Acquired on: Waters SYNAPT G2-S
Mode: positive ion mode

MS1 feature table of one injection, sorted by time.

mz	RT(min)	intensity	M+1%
172.993	3.36	1.5e2	-
116.966	3.36	1.3e2	-
579.162	3.36	1.2e2	-
156.076	3.36	1.0e2	-
232.957	3.36	1.0e2	-
102.970	3.36	9.9e1	-
282.882	3.36	8.9e1	-
224.913	3.37	2.0e2	-
210.946	3.37	1.4e2	-
135.956	3.37	1.3e2	-
179.911	3.37	1.2e2	-
226.924	3.37	1.1e2	-
171.012	3.37	9.2e1	-
301.140	3.37	8.1e1	-
158.972	3.39	1.8e2	-
184.939	3.39	1.2e2	-
133.924	3.39	1.1e2	-
282.221	3.42	2.0e2	-
264.912	3.42	1.8e2	-
190.986	3.42	1.3e2	-
256.900	3.42	1.1e2	-
212.945	3.42	1.1e2	-
212.937	3.42	1.1e2	-
212.901	3.42	1.1e2	-
230.872	3.42	9.4e1	-
213.921	3.42	9.0e1	-
213.163	3.42	7.9e1	-
167.019	3.44	1.8e2	-
174.951	3.44	1.8e2	-
274.878	3.44	1.4e2	-
163.111	3.44	1.3e2	-
248.939	3.44	1.2e2	-
220.179	3.44	1.2e2	-
172.863	3.44	1.1e2	-
230.948	3.44	7.7e1	-
212.964	3.45	2.2e2	-
158.977	3.45	1.9e2	-
215.931	3.45	1.4e2	-
144.957	3.45	1.2e2	-
216.930	3.45	1.2e2	-
118.967	3.45	1.2e2	-
423.129	3.45	1.0e2	-
183.193	3.45	9.1e1	-
248.953	3.45	7.9e1	-
218.940	3.47	2.0e2	-
190.942	3.47	1.7e2	-
154.983	3.47	1.4e2	-
220.938	3.47	1.2e2	-
172.942	3.47	1.2e2	-
220.061	3.47	1.0e2	-
258.150	3.47	8.9e1	-
302.895	3.47	8.5e1	-
211.937	3.49	1.4e2	-
292.890	3.49	1.2e2	-
226.894	3.49	1.0e2	-
122.019	3.49	9.7e1	-
273.876	3.49	8.8e1	-
167.928	3.50	2.1e2	-
284.894	3.50	1.4e2	-
272.928	3.50	1.4e2	-
172.976	3.50	1.3e2	-
220.111	3.50	1.0e2	-
193.906	3.50	8.9e1	-
217.120	3.50	8.2e1	-
318.868	3.52	1.3e2	-
258.903	3.52	1.2e2	-
209.927	3.52	1.2e2	-
286.887	3.52	1.1e2	-
297.082	3.52	1.0e2	-
210.970	3.52	9.3e1	-
190.874	3.52	9.2e1	-
146.995	3.52	7.9e1	-
204.945	3.54	2.2e2	-
245.864	3.54	1.4e2	-
251.123	3.54	1.3e2	-
203.016	3.54	1.1e2	-
164.931	3.57	1.6e2	-
172.973	3.57	1.3e2	-
192.980	3.57	1.2e2	-
209.980	3.57	9.9e1	-
282.049	3.57	9.7e1	-
218.916	3.57	9.6e1	-
140.980	3.57	7.9e1	-
365.105	3.58	1.7e2	-
164.969	3.58	1.5e2	-
160.916	3.58	1.2e2	-
270.885	3.58	1.1e2	-
435.169	3.58	9.7e1	-
139.961	3.58	7.8e1	-
278.892	3.58	7.7e1	-
213.160	3.60	1.8e2	-
131.085	3.60	1.4e2	-
238.944	3.60	1.1e2	-
179.912	3.60	9.9e1	-
244.884	3.60	8.5e1	-
152.903	3.60	8.1e1	-
192.912	3.60	7.9e1	-
298.880	3.62	1.1e2	-
158.927	3.62	9.8e1	-
108.958	3.63	1.5e2	-
223.063	3.63	1.5e2	-
274.896	3.63	1.4e2	-
218.936	3.63	1.2e2	-
184.930	3.63	1.2e2	-
211.916	3.63	9.5e1	-
262.084	3.63	8.9e1	-
206.916	3.65	2.1e2	-
144.997	3.65	1.6e2	-
256.892	3.65	1.5e2	-
264.872	3.65	1.3e2	-
210.950	3.65	1.3e2	-
224.923	3.65	1.1e2	-
122.973	3.65	8.5e1	-
278.906	3.65	7.9e1	-
290.889	3.67	1.3e2	-
216.927	3.67	1.2e2	-
156.077	3.67	1.1e2	-
206.872	3.67	1.1e2	-
208.911	3.67	9.8e1	-
179.126	3.67	9.6e1	-
199.926	3.67	8.6e1	-
212.936	3.68	1.5e2	-
172.954	3.68	1.5e2	-
220.906	3.68	1.4e2	-
258.951	3.68	1.3e2	-
172.921	3.68	1.2e2	-
203.054	3.68	9.8e1	-
260.916	3.68	7.7e1	-
131.929	3.68	7.5e1	-
299.292	3.71	1.8e2	-
178.949	3.71	1.8e2	-
258.896	3.71	1.3e2	-
292.866	3.71	9.3e1	-
135.956	3.71	8.9e1	-
296.844	3.71	8.6e1	-
355.070	3.73	1.2e2	-
164.928	3.73	1.2e2	-
186.890	3.73	1.1e2	-
236.877	3.73	1.1e2	-
185.030	3.73	1.1e2	-
106.963	3.73	1.0e2	-
112.967	3.75	1.2e2	-
190.942	3.75	1.0e2	-
248.942	3.75	1.0e2	-
256.901	3.75	9.7e1	-
185.911	3.75	9.6e1	-
244.865	3.75	7.5e1	-
198.919	3.76	1.5e2	-
174.932	3.76	1.3e2	-
221.164	3.76	1.2e2	-
217.864	3.76	1.2e2	-
153.952	3.76	1.0e2	-
205.012	3.76	9.9e1	-
173.133	3.76	9.3e1	-
272.863	3.76	7.8e1	-
254.891	3.76	7.5e1	-
270.916	3.78	1.6e2	-
435.169	3.78	1.2e2	-
284.895	3.78	1.0e2	-
141.070	3.78	8.3e1	-
294.918	3.78	7.8e1	-
274.879	3.80	1.7e2	-
130.982	3.80	1.5e2	-
235.168	3.80	1.1e2	-
239.162	3.80	1.0e2	-
152.915	3.80	8.5e1	-
226.896	3.80	7.6e1	-
185.938	3.80	7.4e1	-
194.924	3.81	1.7e2	-
276.911	3.81	1.6e2	-
212.950	3.81	1.3e2	-
232.958	3.81	1.2e2	-
188.130	3.81	1.2e2	-
166.931	3.81	1.1e2	-
102.948	3.81	1.1e2	-
157.961	3.81	9.4e1	-
192.912	3.81	7.9e1	-
172.985	3.83	2.1e2	-
218.940	3.83	1.7e2	-
190.946	3.83	1.5e2	-
228.946	3.83	1.5e2	-
220.112	3.83	1.3e2	-
132.904	3.83	1.0e2	-
180.910	3.83	1.0e2	-
162.968	3.83	9.4e1	-
430.245	3.86	1.5e2	-
155.154	3.86	1.4e2	-
188.936	3.86	1.3e2	-
203.015	3.86	1.0e2	-
371.101	3.86	9.4e1	-
240.926	3.86	9.3e1	-
210.972	3.86	9.1e1	-
150.027	3.86	8.6e1	-
232.887	3.86	8.5e1	-
240.893	3.86	7.4e1	-
172.095	3.88	2.2e2	-
172.989	3.88	2.1e2	-
240.886	3.88	1.5e2	-
172.942	3.88	1.5e2	-
300.872	3.88	1.3e2	-
